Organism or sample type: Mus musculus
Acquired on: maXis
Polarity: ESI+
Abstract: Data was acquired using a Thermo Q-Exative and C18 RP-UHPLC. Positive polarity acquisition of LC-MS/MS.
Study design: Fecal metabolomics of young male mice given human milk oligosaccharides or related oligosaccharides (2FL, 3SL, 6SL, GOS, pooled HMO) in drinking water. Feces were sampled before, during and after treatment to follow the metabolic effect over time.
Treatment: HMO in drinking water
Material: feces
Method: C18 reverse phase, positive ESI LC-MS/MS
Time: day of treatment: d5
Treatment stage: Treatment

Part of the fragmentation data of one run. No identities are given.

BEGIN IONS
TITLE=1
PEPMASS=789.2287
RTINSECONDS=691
789.2200 100
787.0491 5
741.5267 7
741.2029 18
740.8544 10
740.5192 25
740.1965 13
725.5082 5
707.1678 5
680.5010 5
656.4610 5
621.4455 6
605.4225 5
601.8813 5
576.8970 5
576.4005 5
575.3891 5
562.3769 10
547.3655 6
524.8519 6
511.8479 6
475.3233 6
438.7952 5
409.2744 5
396.2660 6
367.2405 5
190.8967 6
145.1117 5
END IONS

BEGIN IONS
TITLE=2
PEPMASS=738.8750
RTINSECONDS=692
737.0153 32
720.1259 30
680.4905 33
606.4110 28
563.4020 36
548.3659 31
526.3652 28
518.8617 53
496.3417 33
491.3353 31
489.3326 100
467.3222 61
460.3115 84
438.3026 58
431.7982 44
431.2916 42
409.7749 34
402.2765 35
401.2701 32
400.7768 29
389.2628 37
375.2457 29
351.2335 32
344.2282 33
255.1667 34
186.1256 33
175.1376 36
117.0957 33
END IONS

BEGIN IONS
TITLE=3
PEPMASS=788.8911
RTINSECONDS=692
788.8903 100
779.2877 8
764.9529 9
741.8640 10
741.1874 12
740.8619 24
740.5178 19
740.1905 22
736.8284 7
735.5231 7
726.1708 13
725.5182 15
680.5043 7
562.3939 9
447.3087 8
446.2930 10
417.3346 7
416.7581 7
409.2839 8
408.7612 8
402.2639 7
388.2521 7
351.2351 8
301.1942 7
237.1680 8
179.1183 8
162.9981 7
158.9675 9
END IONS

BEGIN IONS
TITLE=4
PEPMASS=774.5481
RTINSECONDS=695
774.5497 100
764.2222 5
737.1687 6
736.7963 5
736.6722 6
726.8423 8
726.5087 11
726.1862 30
725.8521 37
725.5166 23
621.4418 6
553.8821 5
540.8828 6
540.3680 6
511.3470 9
505.3522 6
438.8118 5
438.3122 7
396.3094 5
389.1707 7
386.1881 5
366.2463 6
293.6859 5
247.8355 6
231.0090 5
186.2313 5
172.1172 5
117.0904 5
END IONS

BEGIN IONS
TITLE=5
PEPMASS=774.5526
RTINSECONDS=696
774.5471 100
772.4021 5
771.5536 4
750.0114 4
727.1744 7
726.8763 7
726.5406 9
726.1840 19
725.8553 28
725.5081 12
709.6337 4
598.4236 6
583.4012 6
540.8754 4
525.8659 7
496.3510 5
482.3300 5
467.3209 6
439.2160 4
438.8163 4
424.7772 6
424.2935 6
380.7576 4
366.7417 4
302.2338 4
255.0702 4
175.1392 4
99.0893 5
END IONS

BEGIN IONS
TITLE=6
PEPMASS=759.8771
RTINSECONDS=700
759.8790 100
740.8553 7
740.0101 8
735.5262 6
725.9948 7
725.5181 9
723.5104 12
714.4868 7
658.5500 6
641.4752 6
618.7010 6
518.3494 8
485.3116 7
439.3072 8
431.7913 7
409.7786 6
409.2727 7
380.2647 8
348.0085 7
321.0419 6
320.2552 6
317.2029 6
295.1934 7
273.1959 7
208.1510 6
198.1271 7
158.9700 6
146.1191 7
END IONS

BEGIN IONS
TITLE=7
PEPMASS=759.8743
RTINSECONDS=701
759.8756 100
725.4917 5
709.2148 5
681.5057 7
666.4478 6
641.4503 5
635.4977 5
525.8499 5
525.3771 8
519.3614 6
518.8677 5
505.3608 5
490.8456 5
489.8463 7
467.8315 5
467.3081 5
460.3199 6
438.8117 6
431.2875 5
375.2419 5
373.2477 5
360.2603 5
335.2224 5
299.2033 6
293.1954 5
115.0983 5
115.0794 5
110.0302 5
END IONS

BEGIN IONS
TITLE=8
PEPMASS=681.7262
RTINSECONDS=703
681.7242 100
666.1302 14
663.9616 15
661.7250 15
612.4493 14
571.3827 14
562.4131 14
560.3971 18
555.3832 15
533.3605 15
510.3462 14
483.3232 14
482.8371 13
475.8305 14
468.3192 14
464.3182 13
453.3023 13
435.9777 14
424.3506 15
421.9338 14
421.2685 14
378.2569 13
372.7328 13
361.2319 13
226.9654 16
215.1535 14
99.0817 13
89.0663 14
END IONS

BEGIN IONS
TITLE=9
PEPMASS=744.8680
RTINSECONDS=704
744.8660 100
741.2587 6
740.5516 5
737.5270 7
726.1877 13
725.8502 6
725.5161 10
723.8151 5
720.5082 5
704.2402 4
703.7408 5
696.0027 4
690.9561 5
679.4689 6
554.8821 6
524.3597 6
468.3131 7
467.3241 7
447.3027 5
438.7998 7
389.2653 5
368.2030 4
351.7386 6
342.2381 5
313.2079 6
261.1588 4
233.1804 5
117.0953 6
END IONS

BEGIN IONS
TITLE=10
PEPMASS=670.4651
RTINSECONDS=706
670.4666 100
668.4295 52
667.4966 14
667.4119 22
656.9529 22
642.4271 14
634.4378 13
609.4087 13
598.9225 13
537.3578 21
519.3373 17
498.3292 15
474.6660 14
468.3178 13
467.3300 17
460.8305 14
424.2748 13
411.2800 14
400.2657 14
381.2374 15
379.2449 15
339.2116 14
298.1134 13
255.1688 14
216.1301 17
187.1160 13
185.1309 18
117.0964 15
END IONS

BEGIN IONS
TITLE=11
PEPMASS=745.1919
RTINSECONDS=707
745.1927 100
737.5865 2
737.5125 4
726.1765 2
725.8422 4
641.4448 2
621.4376 4
563.3905 3
554.3883 2
525.3611 6
505.3476 2
497.8471 2
496.8387 2
496.3474 4
467.8177 4
467.3195 4
447.3027 2
438.7982 3
438.2968 2
409.7727 2
409.2690 2
389.2589 3
380.7697 3
380.2470 6
273.6985 3
186.1262 2
175.1368 2
117.0965 5
END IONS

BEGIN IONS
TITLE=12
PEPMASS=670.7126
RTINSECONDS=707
670.7089 100
668.4183 38
668.1346 30
667.4226 29
638.4374 29
628.7697 27
627.9077 25
606.4088 41
584.8741 24
571.4042 35
555.8675 26
548.8626 46
534.3535 26
533.8611 29
531.6888 29
527.3384 26
504.3304 25
489.3231 29
484.9792 32
481.3218 28
446.7979 26
433.2851 26
402.7591 25
382.9100 26
309.1826 30
301.2227 44
162.9985 33
148.9915 27
END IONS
